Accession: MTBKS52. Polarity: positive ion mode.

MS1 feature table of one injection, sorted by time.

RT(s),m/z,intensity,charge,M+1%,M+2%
919,243.887,6.9e1,-,-,-
919,272.120,3.0e1,-,-,-
919,578.563,3.0e1,-,-,-
919,512.517,2.9e1,-,-,-
919,286.913,2.1e1,-,-,-
919,128.954,1.6e1,-,-,-
919,595.602,1.5e1,-,-,-
919,596.602,3.1e1,-,-,-
919,163.995,3.0e1,-,-,-
919,480.429,2.1e1,-,-,-
919,101.963,1.7e1,-,-,-
919,380.343,1.6e1,-,-,-
920,539.196,3.3e1,-,-,-
920,245.880,3.3e1,-,-,-
920,510.504,3.0e1,-,-,-
920,624.632,2.3e1,-,-,-
920,634.619,2.0e1,-,-,-
920,558.495,1.4e1,-,-,-
920,536.516,4.1e1,-,-,-
920,538.539,3.7e1,-,-,-
920,526.535,3.6e1,-,-,-
921,186.978,7.4e1,-,-,-
921,140.963,3.8e1,-,-,-
921,338.341,3.7e1,-,-,-
921,569.197,2.9e1,-,-,-
921,137.969,2.6e1,-,-,-
921,182.188,2.0e1,-,-,-
921,928.240,1.2e1,-,-,-
921,441.326,4.9e1,-,-,-
921,101.010,4.2e1,-,-,-
921,615.259,3.7e1,-,-,-
921,372.105,3.5e1,-,-,-
921,124.964,1.9e1,-,-,-
921,506.471,1.6e1,-,-,-
921,443.343,1.4e1,-,-,-
921,427.316,1.3e1,-,-,-
922,441.320,6.3e1,-,-,-
922,592.571,4.3e1,-,-,-
922,646.186,2.5e1,-,-,-
922,599.409,6.3e1,-,-,-
